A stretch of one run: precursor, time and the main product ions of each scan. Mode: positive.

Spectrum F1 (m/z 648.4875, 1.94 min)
|m/z|интенсивность|
|:---|:---|
|45.0259|3|
|86.0962|3|
|104.1122|3|
|133.0932|3|
|155.0749|5|
|157.0888|3|
|168.0445|3|
|177.1199|3|
|184.0773|100|
|222.9348|3|
|281.0563|3|
|287.1535|3|
|293.8965|3|
|305.1746|3|
|309.1994|3|
|374.1474|3|
|381.3557|3|
|385.2958|3|
|507.4487|8|
|519.5342|3|
|631.3760|8|
|648.4937|18|

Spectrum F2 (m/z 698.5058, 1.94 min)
|m/z|интенсивность|
|:---|:---|
|71.0760|8|
|86.0962|17|
|109.0962|8|
|125.0032|8|
|133.0997|17|
|166.0682|8|
|178.9689|17|
|184.0830|100|
|207.0298|8|
|223.1636|8|
|232.1026|8|
|257.8968|8|
|285.1471|8|
|326.2269|8|
|493.4367|25|
|506.3223|8|
|509.4579|8|
|515.4420|25|
|557.4366|8|
|569.9993|8|
|639.4210|61|
|648.5009|17|

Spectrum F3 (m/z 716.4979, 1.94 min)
|m/z|интенсивность|
|:---|:---|
|162.9588|3|
|184.0792|20|
|265.2610|2|
|280.2699|3|
|311.2688|2|
|480.3321|2|
|575.5253|100|
|639.4282|3|
|657.4105|6|
|698.5028|4|

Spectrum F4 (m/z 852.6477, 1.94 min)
|m/z|интенсивность|
|:---|:---|
|50.0114|4|
|60.0315|4|
|64.0830|4|
|160.9646|4|
|184.0792|21|
|205.0267|4|
|213.2165|4|
|329.1551|4|
|339.2802|4|
|392.1035|4|
|397.7198|4|
|403.6527|4|
|438.3317|4|
|452.2429|4|
|452.4641|4|
|480.3075|4|
|575.5320|100|
|657.4249|8|
|716.5392|29|
|728.5483|13|
|754.5481|8|
|834.6368|8|

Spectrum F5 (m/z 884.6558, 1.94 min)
|m/z|интенсивность|
|:---|:---|
|62.9997|3|
|184.0811|49|
|273.2444|3|
|273.8836|3|
|288.0568|3|
|312.2191|3|
|331.2722|3|
|336.1036|3|
|383.2352|3|
|506.9328|3|
|519.8642|3|
|627.5151|3|
|662.5444|3|
|684.8533|3|
|685.3536|3|
|692.4653|3|
|733.4994|3|
|743.6052|3|
|746.8432|3|
|754.5906|3|
|852.6627|7|
|884.6505|100|

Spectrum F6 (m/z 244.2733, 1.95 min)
|m/z|интенсивность|
|:---|:---|
|43.0553|40|
|55.0603|40|
|57.0712|100|
|62.0695|26|
|69.0749|40|
|71.0867|66|
|74.0266|40|
|77.0434|26|
|81.0717|26|
|83.0884|66|
|84.0842|26|
|85.1067|53|
|91.0570|26|
|93.0716|26|
|97.0671|26|
|101.9553|26|
|107.0915|53|
|110.0995|26|
|111.0838|53|
|130.0706|99|
|180.1854|26|
|183.9762|26|

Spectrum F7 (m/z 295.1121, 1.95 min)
|m/z|интенсивность|
|:---|:---|
|42.9180|33|
|69.9161|33|
|71.0879|33|
|81.0729|67|
|85.0172|33|
|91.0034|33|
|95.0862|67|
|103.0266|33|
|130.0610|33|
|133.0576|33|
|135.1129|33|
|136.0604|100|
|142.0325|67|
|149.0255|67|
|152.0429|33|
|166.0718|67|
|174.0694|33|
|180.1873|33|
|197.9471|33|
|225.9793|33|
|230.1753|33|
|261.0547|33|

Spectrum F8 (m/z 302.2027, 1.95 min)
|m/z|интенсивность|
|:---|:---|
|57.0680|25|
|60.0467|50|
|70.0678|25|
|71.0879|25|
|95.0890|50|
|108.9597|25|
|121.0826|25|
|130.0674|25|
|131.0823|25|
|151.0533|25|
|165.0700|25|
|179.1080|25|
|184.1459|25|
|205.1031|25|
|220.0839|25|
|232.1283|25|
|236.2381|25|
|240.2794|100|
|244.1771|25|
|246.2326|25|
|266.2232|25|
|267.1412|25|

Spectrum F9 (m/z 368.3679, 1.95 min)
|m/z|интенсивность|
|:---|:---|
|58.0489|25|
|98.1111|25|
|101.0647|25|
|174.8454|25|
|177.1516|25|
|184.1631|25|
|217.8877|21|
|219.9150|21|
|240.2773|25|
|241.8833|25|
|245.1686|25|
|260.1450|25|
|264.2936|25|
|265.2335|25|
|275.0873|25|
|279.1276|25|
|291.0100|25|
|309.2907|100|
|320.8979|25|
|334.1457|25|
|344.2190|25|
|352.2148|25|

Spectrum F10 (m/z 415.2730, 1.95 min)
|m/z|интенсивность|
|:---|:---|
|70.0666|21|
|86.1001|21|
|116.0771|4|
|129.0724|4|
|134.0841|17|
|141.1062|33|
|144.0714|5|
|157.1398|5|
|169.1028|100|
|185.1409|5|
|229.1722|11|
|247.1707|16|
|254.1908|4|
|282.1930|19|
|300.2062|9|
|328.1996|4|
|383.2571|4|

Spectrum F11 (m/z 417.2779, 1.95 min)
|m/z|интенсивность|
|:---|:---|
|47.9208|25|
|59.8889|25|
|60.9804|25|
|70.0654|75|
|86.1001|25|
|101.0632|25|
|102.0887|25|
|118.1073|25|
|129.0516|25|
|134.0938|25|
|141.1062|50|
|144.0647|25|
|150.0583|25|
|157.1398|25|
|169.1028|100|
|170.1094|50|
|190.0763|25|
|225.0592|25|
|246.7754|25|
|247.1773|50|
|252.0644|25|
|255.2158|25|

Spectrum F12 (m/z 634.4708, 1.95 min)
|m/z|интенсивность|
|:---|:---|
|82.1126|25|
|86.0988|25|
|95.0876|25|
|179.2265|25|
|184.0830|100|
|196.8236|50|
|211.2040|25|
|291.3650|25|
|313.2007|25|
|368.6790|21|
|414.8684|25|
|422.8528|21|
|429.9423|25|
|442.9780|25|
|493.4584|100|
|522.2701|25|
|527.1923|25|
|574.6085|25|
|595.5306|25|
|616.2546|25|
|616.4081|25|
|627.4692|25|

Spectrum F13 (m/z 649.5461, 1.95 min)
|m/z|интенсивность|
|:---|:---|
|149.1404|11|
|184.0811|100|
|185.0873|22|
|367.8888|11|
|418.3421|9|
|419.6769|9|
|419.7835|9|
|444.3516|9|
|446.4604|9|
|449.2799|9|
|449.3901|9|
|450.2605|9|
|452.2308|9|
|452.7301|9|
|453.0172|9|
|474.5130|11|
|476.1369|11|
|493.4178|11|
|508.4558|22|
|591.6580|11|
|632.4109|11|
|634.4270|11|

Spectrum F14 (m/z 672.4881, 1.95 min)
|m/z|интенсивность|
|:---|:---|
|75.9090|11|
|86.1014|11|
|146.9909|11|
|184.0868|42|
|185.0644|11|
|311.2563|11|
|314.7397|11|
|355.3684|11|
|437.9580|9|
|467.4280|21|
|489.4270|21|
|508.4749|11|
|531.3696|11|
|564.1859|11|
|573.7665|11|
|580.9221|11|
|602.4337|11|
|611.4321|11|
|613.4145|53|
|649.4817|21|
|652.5655|11|
|672.4858|100|

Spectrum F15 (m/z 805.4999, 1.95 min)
|m/z|интенсивность|
|:---|:---|
|100.9855|6|
|150.1789|6|
|184.0773|100|
|185.0854|17|
|196.2030|6|
|210.8630|6|
|218.7433|6|
|388.0427|6|
|445.2882|6|
|525.0036|11|
|533.2859|6|
|551.2093|6|
|575.1139|6|
|589.8135|6|
|598.4665|6|
|606.0057|6|
|613.4249|6|
|621.5479|6|
|664.5353|6|
|672.4785|28|
|720.4492|11|
|787.6000|11|

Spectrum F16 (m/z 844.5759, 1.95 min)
|m/z|интенсивность|
|:---|:---|
|92.0399|14|
|127.9953|14|
|184.0830|57|
|218.1056|14|
|252.9823|14|
|263.1913|14|
|283.7415|14|
|485.2480|14|
|502.3361|14|
|509.8194|14|
|525.5995|14|
|563.1082|14|
|586.9875|14|
|594.0294|14|
|596.4467|14|
|701.5033|28|
|703.5967|28|
|706.3655|14|
|724.4987|14|
|726.5580|14|
|805.5958|100|
|844.5768|78|

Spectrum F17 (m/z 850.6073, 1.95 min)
|m/z|интенсивность|
|:---|:---|
|129.0245|20|
|184.0792|100|
|196.7861|20|
|230.8154|20|
|236.8628|20|
|335.3028|20|
|339.3759|20|
|381.7069|20|
|388.0288|20|
|399.9538|20|
|418.1151|20|
|430.0501|20|
|454.8257|20|
|494.3392|20|
|506.6670|20|
|508.0725|20|
|529.4697|20|
|551.4931|20|
|726.5391|80|
|752.5341|40|
|832.5875|40|
|844.5850|40|

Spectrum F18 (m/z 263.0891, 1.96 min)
|m/z|интенсивность|
|:---|:---|
|40.0446|33|
|48.0054|29|
|53.0241|29|
|57.0861|29|
|58.9993|29|
|63.0566|29|
|63.9289|29|
|64.0593|29|
|132.9895|33|
|143.0392|33|
|144.0731|67|
|160.0441|33|
|165.9958|29|
|167.9898|33|
|170.8067|33|
|175.1019|67|
|188.1051|33|
|190.0627|100|
|192.0402|67|
|199.0024|33|
|235.1033|33|
|245.0938|33|

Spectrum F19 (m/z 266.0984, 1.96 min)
|m/z|интенсивность|
|:---|:---|
|45.0334|7|
|57.0341|4|
|59.0544|4|
|61.9157|4|
|71.0867|4|
|78.9872|7|
|81.0742|7|
|85.0289|7|
|87.0481|4|
|100.0767|11|
|101.0689|4|
|103.0395|11|
|117.1014|4|
|119.0684|4|
|123.0452|4|
|128.0700|4|
|131.0373|7|
|136.0669|100|
|151.0568|7|
|223.9789|7|
|263.0796|7|
|266.0948|11|

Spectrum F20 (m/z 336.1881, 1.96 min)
|m/z|интенсивность|
|:---|:---|
|52.8973|4|
|69.0621|4|
|89.0592|4|
|93.0675|4|
|103.0537|4|
|105.0723|100|
|115.0362|4|
|127.0589|4|
|136.0653|9|
|148.9911|9|
|157.0518|4|
|161.0484|4|
|175.1019|4|
|177.0787|4|
|187.8489|4|
|199.1729|4|
|199.9770|4|
|216.8683|4|
|224.7767|4|
|232.1261|9|
|237.2220|4|
|336.1860|57|

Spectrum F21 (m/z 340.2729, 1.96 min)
|m/z|интенсивность|
|:---|:---|
|55.0562|7|
|64.9057|7|
|69.0726|14|
|77.0434|7|
|81.0603|7|
|82.0133|7|
|93.0716|7|
|96.0838|21|
|97.1073|7|
|100.1161|7|
|101.1381|7|
|105.0708|7|
|110.9728|7|
|114.0960|28|
|136.0620|14|
|209.1746|88|
|226.1991|21|
|227.1830|28|
|228.1691|14|
|281.2565|28|
|322.2563|100|
|340.2749|40|

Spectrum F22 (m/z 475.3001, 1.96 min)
|m/z|интенсивность|
|:---|:---|
|42.9502|50|
|66.0155|50|
|87.0455|100|
|96.0824|50|
|114.0645|50|
|120.8508|50|
|137.0063|100|
|149.1439|50|
|155.0206|50|
|193.0328|100|
|201.1672|50|
|209.1706|100|
|211.0447|50|
|240.1357|50|
|247.2436|50|
|271.9913|50|
|277.7088|50|
|281.2471|100|
|286.2611|100|
|302.8075|100|
|322.2740|50|
|339.3008|100|

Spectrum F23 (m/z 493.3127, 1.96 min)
|m/z|интенсивность|
|:---|:---|
|67.0586|6|
|81.0717|6|
|83.0910|6|
|95.0876|11|
|98.9915|6|
|109.0756|17|
|111.1149|6|
|116.0604|11|
|121.1043|6|
|128.0191|6|
|135.1259|6|
|137.1297|6|
|139.1133|6|
|149.1387|11|
|155.0189|65|
|193.0328|11|
|247.2458|11|
|265.2632|17|
|331.0905|11|
|339.3060|100|
|385.0916|28|
|475.3123|28|

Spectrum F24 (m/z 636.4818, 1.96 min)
|m/z|интенсивность|
|:---|:---|
|68.9500|9|
|72.9892|9|
|89.0578|9|
|113.0417|9|
|122.8489|9|
|127.9253|9|
|136.0637|9|
|146.8563|9|
|150.8237|9|
|180.8217|9|
|182.0105|9|
|184.0811|100|
|192.0013|9|
|217.0360|9|
|244.7748|9|
|273.8696|9|
|325.1819|9|
|326.7372|9|
|339.3034|18|
|346.8208|9|
|495.4616|37|
|636.4818|28|

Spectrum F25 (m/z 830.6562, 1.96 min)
|m/z|интенсивность|
|:---|:---|
|44.0197|19|
|48.0746|19|
|117.0725|19|
|138.0545|19|
|145.1378|19|
|150.0669|19|
|168.0682|19|
|184.0849|100|
|199.2027|19|
|217.0836|19|
|240.8527|19|
|285.9782|19|
|296.9231|19|
|303.8551|19|
|318.2148|19|
|331.2696|19|
|495.4710|38|
|647.5491|38|
|654.2719|38|
|676.5226|38|
|770.5172|38|
|771.5240|58|

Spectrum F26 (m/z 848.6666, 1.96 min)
|m/z|интенсивность|
|:---|:---|
|184.0830|100|
|185.7744|19|
|195.2416|19|
|222.0920|9|
|277.1447|19|
|277.2898|9|
|285.1019|9|
|288.2691|9|
|306.7847|9|
|490.3259|9|
|491.3005|9|
|498.3438|9|
|506.7587|19|
|510.0860|9|
|577.5532|19|
|619.1572|19|
|647.5168|19|
|752.5688|19|
|789.4982|19|
|793.6182|28|
|821.5457|19|
|830.5977|94|

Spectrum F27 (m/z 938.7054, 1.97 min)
|m/z|интенсивность|
|:---|:---|
|184.0715|41|
|226.9628|10|
|228.2349|10|
|230.0176|10|
|230.2798|10|
|232.0276|10|
|239.2784|10|
|240.8374|10|
|283.1783|10|
|287.3321|10|
|302.3430|10|
|315.3308|10|
|327.1667|10|
|344.7954|10|
|347.6588|10|
|353.4160|10|
|354.2592|10|
|651.3885|20|
|661.9366|20|
|728.5443|20|
|848.6865|20|
|938.7136|100|

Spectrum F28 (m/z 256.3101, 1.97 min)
|m/z|интенсивность|
|:---|:---|
|43.0563|3|
|48.9262|3|
|57.0724|6|
|60.0817|31|
|71.0868|6|
|73.0409|3|
|85.1055|9|
|89.0606|3|
|108.8968|3|
|130.9844|3|
|166.8609|2|
|167.0842|2|
|168.8217|2|
|174.9367|2|
|175.8562|2|
|179.9632|2|
|180.7842|2|
|207.2303|3|
|210.1945|3|
|232.1929|3|
|251.7971|6|
|256.3107|100|

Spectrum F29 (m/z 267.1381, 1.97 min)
|m/z|интенсивность|
|:---|:---|
|56.0514|32|
|57.0702|32|
|65.9243|16|
|71.9151|16|
|81.0478|64|
|98.9944|16|
|101.0592|16|
|114.0437|16|
|122.0730|64|
|123.0844|100|
|124.0921|64|
|136.0704|32|
|137.0641|48|
|138.0596|16|
|139.1019|16|
|141.0914|16|
|144.0683|16|
|145.0636|16|
|209.1485|32|
|237.1466|32|
|239.1636|32|
|256.3085|64|

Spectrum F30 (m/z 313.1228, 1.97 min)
|m/z|интенсивность|
|:---|:---|
|69.0715|8|
|71.0880|8|
|75.0264|8|
|79.0548|8|
|81.0693|25|
|83.0719|8|
|85.1055|8|
|88.9188|8|
|91.0585|17|
|95.0919|8|
|103.0239|17|
|120.0844|8|
|122.0730|17|
|123.0875|8|
|132.0481|17|
|133.1064|8|
|136.0606|100|
|141.1348|8|
|142.0378|8|
|145.0568|8|
|147.0030|8|
|148.0665|8|

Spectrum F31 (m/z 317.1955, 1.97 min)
|m/z|интенсивность|
|:---|:---|
|44.0468|11|
|45.9291|11|
|55.0500|11|
|60.0436|11|
|63.0701|11|
|86.1002|57|
|91.0585|11|
|97.0700|23|
|99.0266|11|
|104.0808|23|
|107.0786|11|
|115.0921|34|
|119.0870|45|
|133.0724|11|
|136.0672|11|
|143.0865|34|
|147.0882|100|
|158.0858|11|
|169.0830|11|
|175.1115|11|
|237.0947|23|
|300.1288|23|

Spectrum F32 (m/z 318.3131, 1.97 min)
|m/z|интенсивность|
|:---|:---|
|55.0563|33|
|58.0640|33|
|60.0479|100|
|67.0323|33|
|70.0585|33|
|74.0618|33|
|79.0561|33|
|81.0731|33|
|83.0835|33|
|86.0989|67|
|91.0558|67|
|96.1294|33|
|97.1046|33|
|103.0724|33|
|107.0902|33|
|109.0993|33|
|111.0870|33|
|122.0777|33|
|141.1498|33|
|147.0865|33|
|158.0610|33|
|282.2997|67|

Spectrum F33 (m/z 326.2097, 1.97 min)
|m/z|интенсивность|
|:---|:---|
|57.0734|100|
|59.0469|50|
|63.0511|50|
|69.0727|50|
|78.0149|50|
|83.0617|50|
|87.0325|50|
|88.0397|100|
|105.0580|50|
|112.9761|50|
|125.9258|50|
|126.0647|50|
|137.0986|100|
|145.0907|50|
|155.0034|50|
|165.0558|50|
|170.9594|50|
|182.1245|50|
|183.1045|50|
|196.0597|50|
|203.1297|50|
|326.2121|100|

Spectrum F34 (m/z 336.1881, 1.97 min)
|m/z|интенсивность|
|:---|:---|
|51.0223|4|
|73.1010|4|
|77.0250|4|
|79.0611|4|
|84.0457|4|
|88.9691|4|
|103.0624|4|
|105.0724|77|
|118.1609|4|
|131.9932|4|
|160.0497|4|
|160.1724|4|
|161.0540|4|
|162.1080|4|
|176.0799|9|
|177.0883|4|
|188.8521|4|
|189.0762|4|
|232.1179|13|
|247.1380|4|
|267.2496|4|
|336.1840|100|

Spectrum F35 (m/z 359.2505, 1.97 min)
|m/z|интенсивность|
|:---|:---|
|58.9940|27|
|76.0243|27|
|81.0705|14|
|86.1015|14|
|95.0837|14|
|97.0119|27|
|105.0724|41|
|109.0405|14|
|116.0515|14|
|120.0767|14|
|132.0158|27|
|137.0509|27|
|157.0819|27|
|238.2213|100|
|253.1705|27|
|269.1230|27|
|279.1867|27|
|280.2421|27|
|296.2193|54|
|314.2292|54|
|336.1994|41|
|342.2329|27|

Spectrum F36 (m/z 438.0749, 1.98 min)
|m/z|интенсивность|
|:---|:---|
|43.0397|7|
|70.0667|7|
|139.0356|29|
|192.0386|7|
|199.9753|7|
|211.0491|7|
|214.2297|7|
|215.0945|7|
|230.1821|7|
|238.2126|7|
|240.9098|14|
|290.0499|7|
|296.2241|7|
|300.0435|7|
|308.8218|6|
|330.2605|7|
|342.1965|7|
|355.1412|7|
|359.2262|7|
|387.8717|7|
|435.8408|7|
|438.0705|100|

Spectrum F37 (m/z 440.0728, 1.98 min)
|m/z|интенсивность|
|:---|:---|
|103.0510|7|
|118.9474|7|
|121.9675|7|
|139.0340|14|
|141.0279|7|
|173.0828|7|
|192.8203|7|
|221.8056|7|
|226.1487|7|
|263.8944|7|
|274.1609|7|
|292.9990|7|
|301.9820|7|
|313.0495|7|
|331.9150|7|
|333.1733|7|
|334.8840|7|
|343.1721|7|
|364.4069|7|
|393.2431|7|
|410.2476|7|
|440.0700|100|

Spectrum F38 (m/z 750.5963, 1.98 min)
|m/z|интенсивность|
|:---|:---|
|41.9058|2|
|88.0740|5|
|100.9222|2|
|147.8870|2|
|158.9492|2|
|184.0776|87|
|186.0832|2|
|223.2710|2|
|256.2433|2|
|310.2881|2|
|317.0557|2|
|317.3760|2|
|335.8542|2|
|361.2881|2|
|371.7433|2|
|372.9419|2|
|375.2715|2|
|440.0670|5|
|478.3512|7|
|496.3606|5|
|609.5441|5|
|750.5974|100|

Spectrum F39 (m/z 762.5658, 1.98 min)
|m/z|интенсивность|
|:---|:---|
|125.0065|3|
|184.0795|100|
|185.0819|13|
|186.0813|10|
|267.2105|3|
|311.2741|3|
|339.3040|3|
|478.3451|4|
|603.5735|3|
|621.4963|22|
|660.4380|3|
|728.5645|4|
|744.5646|12|
|750.5704|10|

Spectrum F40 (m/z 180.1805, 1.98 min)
|m/z|интенсивность|
|:---|:---|
|41.0271|25|
|45.0354|50|
|46.9548|25|
|53.9110|25|
|55.0531|25|
|56.9694|50|
|57.0702|50|
|60.0490|25|
|71.0098|25|
|77.0385|25|
|79.0573|50|
|81.0376|25|
|81.9587|25|
|89.0659|25|
|92.0549|25|
|95.0439|25|
|96.0853|50|
|97.9944|75|
|107.0524|100|
|110.0643|25|
|112.0682|50|
|120.0597|50|

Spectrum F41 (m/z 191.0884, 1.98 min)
|m/z|интенсивность|
|:---|:---|
|41.0406|25|
|44.0496|50|
|45.0335|25|
|57.0724|25|
|59.0523|25|
|77.0435|50|
|91.0531|25|
|92.0549|25|
|107.0524|25|
|108.9026|25|
|109.0523|25|
|118.0677|100|
|119.0394|50|
|120.0474|50|
|128.0543|100|
|129.0582|75|
|130.0692|75|
|131.0809|25|
|145.0805|75|
|146.0674|75|
|148.1161|75|
|173.0755|50|

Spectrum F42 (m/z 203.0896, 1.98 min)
|m/z|интенсивность|
|:---|:---|
|44.0505|6|
|74.0255|3|
|77.0410|4|
|103.0582|5|
|104.0507|5|
|130.0676|70|
|132.0481|100|
|157.0802|11|
|158.0663|16|

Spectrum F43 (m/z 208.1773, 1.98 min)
|m/z|интенсивность|
|:---|:---|
|41.0379|12|
|45.0382|3|
|48.9429|3|
|57.0310|3|
|59.0534|6|
|70.9790|3|
|73.0493|3|
|74.0618|3|
|77.0385|3|
|81.0718|6|
|91.0571|6|
|97.0673|6|
|110.0673|6|
|123.0657|6|
|130.0708|12|
|132.0497|25|
|149.0274|6|
|157.0749|6|
|178.1278|6|
|192.1457|12|
|193.1542|34|
|208.1741|100|

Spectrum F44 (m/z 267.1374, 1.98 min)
|m/z|интенсивность|
|:---|:---|
|75.0313|20|
|81.0465|100|
|85.0679|40|
|97.0811|40|
|98.9888|100|
|100.0726|20|
|105.8981|20|
|122.0792|80|
|123.0922|60|
|124.0874|80|
|126.8644|20|
|128.0750|40|
|133.1129|20|
|136.0672|80|
|137.0641|80|
|139.1003|40|
|145.0517|40|
|151.1019|60|
|208.1822|60|
|209.1526|40|
|223.1891|40|
|239.1636|40|

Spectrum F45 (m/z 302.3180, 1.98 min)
|m/z|интенсивность|
|:---|:---|
|57.0713|20|
|58.0672|20|
|59.0621|60|
|60.0447|60|
|70.0620|20|
|71.0903|20|
|81.0769|20|
|85.1029|20|
|88.0793|20|
|94.0082|20|
|95.0850|20|
|111.0351|20|
|123.0563|40|
|132.1499|20|
|136.0672|20|
|137.0789|20|
|145.0754|20|
|155.0279|20|
|161.0701|20|
|188.7710|20|
|232.1222|40|
|240.2776|100|

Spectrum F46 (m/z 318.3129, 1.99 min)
|m/z|интенсивность|
|:---|:---|
|55.0563|33|
|56.0472|33|
|58.0640|67|
|60.0468|100|
|67.0588|33|
|69.0739|33|
|74.0557|33|
|81.0693|33|
|86.1002|33|
|86.9814|33|
|91.0598|100|
|95.0878|67|
|104.0751|33|
|107.0902|67|
|113.0598|33|
|123.0610|33|
|143.0849|33|
|147.0882|67|
|159.1460|67|
|264.2827|67|
|282.2879|67|
|300.2992|67|

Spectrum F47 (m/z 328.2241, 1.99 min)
|m/z|интенсивность|
|:---|:---|
|57.0734|20|
|60.0457|60|
|70.0302|20|
|81.0731|40|
|81.8849|20|
|88.0384|40|
|98.0459|20|
|98.9846|100|
|101.0281|20|
|125.0537|20|
|130.0484|20|
|132.0740|20|
|138.0514|60|
|140.1098|20|
|148.1246|20|
|153.0690|20|
|156.0655|20|
|180.0707|60|
|194.1203|40|
|208.1376|60|
|236.1370|60|
|254.1508|80|

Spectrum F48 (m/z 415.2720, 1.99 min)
|m/z|интенсивность|
|:---|:---|
|70.0667|35|
|74.0618|3|
|86.0976|22|
|116.0712|4|
|134.0843|22|
|141.1064|36|
|144.0666|6|
|157.1366|6|
|169.1049|100|
|185.1354|6|
|215.1151|3|
|229.1555|17|
|247.1711|23|
|254.1912|3|
|282.1864|9|
|300.2018|8|
|310.1965|3|
|328.2077|3|
|397.2637|3|

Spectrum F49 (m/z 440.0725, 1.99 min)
|m/z|интенсивность|
|:---|:---|
|44.0487|8|
|70.0702|8|
|77.0052|8|
|86.0963|23|
|92.0199|8|
|135.1147|8|
|139.0373|16|
|141.1031|16|
|157.1418|16|
|158.1229|8|
|169.0994|31|
|185.1354|8|
|220.0884|8|
|229.1598|8|
|231.7605|8|
|247.1733|8|
|265.8843|8|
|282.1887|16|
|316.3254|8|
|320.9840|8|
|327.0960|8|
|440.0789|100|

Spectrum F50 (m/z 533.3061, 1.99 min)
|m/z|интенсивность|
|:---|:---|
|123.0127|10|
|134.0468|10|
|143.0328|10|
|144.0228|21|
|176.9986|10|
|177.1183|10|
|195.0122|42|
|269.0562|10|
|322.1887|9|
|324.7162|9|
|326.1207|10|
|329.2142|10|
|330.2119|10|
|339.3014|31|
|341.7365|10|
|361.2962|10|
|379.3061|21|
|440.0759|21|
|441.2589|21|
|469.1501|10|
|515.3024|10|
|533.3096|100|

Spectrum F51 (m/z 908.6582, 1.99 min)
|m/z|интенсивность|
|:---|:---|
|184.0757|100|
|204.8137|16|
|271.0215|16|
|313.1564|16|
|353.1207|16|
|378.7999|16|
|414.8662|33|
|431.0861|16|
|533.3160|33|
|542.9268|16|
|549.4793|16|
|598.5878|16|
|602.5934|16|
|634.0139|16|
|634.5165|14|
|635.7987|14|
|639.2549|14|
|643.2693|14|
|644.0965|14|
|757.0837|16|
|820.5524|16|
|890.5972|16|

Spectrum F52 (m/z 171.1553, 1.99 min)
|m/z|интенсивность|
|:---|:---|
|42.0369|11|
|46.0664|11|
|55.0573|34|
|57.0437|11|
|58.0662|100|
|63.0209|11|
|66.9863|11|
|69.0505|11|
|70.0643|11|
|72.0462|23|
|73.0745|11|
|74.0291|11|
|79.0585|11|
|80.0526|23|
|81.0579|11|
|82.0682|11|
|83.0873|23|
|84.0482|11|
|108.0551|23|
|122.1025|23|
|144.0683|23|
|154.0547|23|

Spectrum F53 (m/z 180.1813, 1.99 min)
|m/z|интенсивность|
|:---|:---|
|41.0397|37|
|42.0333|19|
|43.0277|19|
|45.0344|93|
|55.0583|37|
|56.0419|19|
|57.0713|56|
|59.0264|19|
|61.0134|19|
|62.9306|19|
|67.0403|19|
|68.0336|19|
|70.0396|37|
|72.0414|19|
|73.0685|19|
|77.0398|56|
|79.0598|19|
|81.0389|19|
|97.9930|93|
|107.0524|100|
|122.1010|37|
|137.0574|56|

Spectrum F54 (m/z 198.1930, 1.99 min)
|m/z|интенсивность|
|:---|:---|
|41.0388|100|
|43.0535|50|
|51.0514|43|
|55.0615|50|
|57.0724|100|
|69.0353|50|
|79.0573|50|
|81.0718|100|
|84.0817|100|
|95.0850|50|
|96.0811|50|
|97.0395|50|
|98.9818|50|
|109.0684|50|
|125.0175|100|
|132.0287|43|
|135.8230|43|
|138.0266|50|
|162.0937|100|
|170.0015|50|
|179.8990|50|
|180.1649|50|

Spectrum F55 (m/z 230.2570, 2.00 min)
|m/z|интенсивность|
|:---|:---|
|41.0388|67|
|43.0554|33|
|44.0505|33|
|55.0531|67|
|57.0702|33|
|58.0672|100|
|62.0607|67|
|67.0576|33|
|71.0903|67|
|72.0736|33|
|85.1068|33|
|96.0880|67|
|97.0423|33|
|107.0887|33|
|110.8989|33|
|121.0349|33|
|130.0676|100|
|153.0342|67|
|168.0720|33|
|171.0550|33|
|212.2472|33|
|230.2567|67|

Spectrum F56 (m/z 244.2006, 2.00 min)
|m/z|интенсивность|
|:---|:---|
|43.0554|33|
|55.0562|46|
|57.0702|48|
|67.0553|31|
|69.0703|78|
|71.0868|29|
|79.0560|26|
|81.0718|94|
|83.0873|100|
|93.0730|57|
|95.0877|84|
|97.1046|67|
|100.0768|22|
|107.0872|50|
|109.1051|16|
|110.0997|16|
|111.0810|16|
|121.1060|52|
|124.1140|14|
|130.0676|31|
|163.1492|35|
|180.1819|50|

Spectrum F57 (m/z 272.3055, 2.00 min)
|m/z|интенсивность|
|:---|:---|
|55.0562|54|
|57.0724|90|
|62.0607|54|
|67.0553|36|
|69.0727|36|
|70.0667|100|
|71.0880|36|
|75.0288|54|
|81.0743|36|
|83.0873|54|
|85.1003|54|
|93.0717|72|
|95.0905|54|
|96.0825|36|
|97.1074|54|
|105.0724|54|
|107.0931|36|
|118.0326|36|
|121.1029|54|
|125.0505|36|
|130.0724|36|
|135.1212|36|

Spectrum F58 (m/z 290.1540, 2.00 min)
|m/z|интенсивность|
|:---|:---|
|56.0513|17|
|57.0702|6|
|58.0640|6|
|67.0622|6|
|71.0903|11|
|74.0618|11|
|76.9867|11|
|79.0560|6|
|80.0551|6|
|81.0680|6|
|82.0720|6|
|85.0757|6|
|88.0806|28|
|95.0905|11|
|118.0906|11|
|122.0839|17|
|152.0847|11|
|212.1161|11|
|226.1740|11|
|242.2575|100|
|254.2516|11|
|272.2606|11|

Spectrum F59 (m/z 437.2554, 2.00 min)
|m/z|интенсивность|
|:---|:---|
|102.0434|33|
|103.0339|33|
|118.0891|67|
|135.1196|33|
|154.0896|33|
|161.1128|33|
|168.1650|33|
|194.0713|67|
|209.2440|33|
|215.8908|33|
|238.3015|33|
|242.2619|100|
|254.0768|33|
|261.1959|33|
|285.1070|33|
|290.1241|33|
|290.2749|67|
|339.7804|33|
|345.9242|33|
|393.2235|67|
|394.8834|33|
|415.8800|33|

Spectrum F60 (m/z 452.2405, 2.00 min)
|m/z|интенсивность|
|:---|:---|
|86.1002|14|
|89.0593|5|
|104.0621|5|
|120.0843|100|
|136.0573|9|
|146.0707|5|
|147.0524|5|
|166.0684|5|
|174.0678|9|
|239.1548|5|
|279.1843|9|
|280.2067|5|
|297.0954|5|
|311.2741|5|
|325.2406|5|
|334.3337|5|
|373.1237|5|
|388.3367|5|
|389.2179|5|
|397.7567|5|
|423.9493|5|
|428.8712|5|

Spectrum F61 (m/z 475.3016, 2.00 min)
|m/z|интенсивность|
|:---|:---|
|81.0743|25|
|83.0898|50|
|97.1060|25|
|98.9874|50|
|121.1091|25|
|137.0031|100|
|155.0191|100|
|170.0730|25|
|181.0318|25|
|193.0311|100|
|211.0429|25|
|259.0177|25|
|262.2827|25|
|265.2545|25|
|297.1536|25|
|303.0892|25|
|339.3013|50|
|346.3268|25|
|362.1273|25|
|396.9835|25|
|401.0456|25|
|475.3037|100|

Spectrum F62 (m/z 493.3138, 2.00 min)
|m/z|интенсивность|
|:---|:---|
|67.0507|7|
|83.0937|7|
|95.0850|14|
|97.1046|14|
|98.9832|7|
|105.8966|7|
|109.0845|20|
|111.0588|7|
|116.0591|7|
|121.1122|7|
|125.1338|7|
|126.0425|7|
|135.1212|14|
|139.0936|7|
|149.1389|7|
|155.0191|27|
|229.0512|20|
|265.2728|14|
|331.0961|20|
|339.2987|100|
|385.1060|14|
|475.3068|20|

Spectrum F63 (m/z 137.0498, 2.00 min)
|m/z|интенсивность|
|:---|:---|
|40.0189|11|
|46.9760|11|
|48.0367|11|
|53.0150|11|
|55.0271|11|
|58.0148|11|
|59.9206|11|
|61.0595|11|
|63.9155|11|
|64.8899|11|
|66.0178|13|
|67.0369|13|
|78.0384|13|
|82.0491|13|
|93.0364|13|
|94.0668|39|
|95.0412|26|
|109.0596|13|
|110.0230|13|
|119.0440|26|
|120.0412|100|
|121.0921|13|

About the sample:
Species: Homo sapiens
Acquired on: ABI Sciex 6600 TripleTOF
Study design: Untargeted metabolomics of MCF-7 breast cancer cells comparing control cells with YEATS4 knockdown cells. The study tests how this histone crotonylation reader affects fatty acid metabolism. Pooled QC samples were also run.
Preparation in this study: Cells extracted with acetonitrile:methanol:water 2:2:1 with labeled internal standards, homogenized, sonicated, dried, reconstituted in 50% acetonitrile; HILIC (BEH Amide) UPLC with TripleTOF 6600 IDA, positive mode.
Strain: MCF-7
Genotype: YEATS5 knockdown
Material: breast cancer cells
Sample: chromatography: Reversed phase; ACQUITY UPLC BEH Amide (100 x 2.1mm,1.7um)
Data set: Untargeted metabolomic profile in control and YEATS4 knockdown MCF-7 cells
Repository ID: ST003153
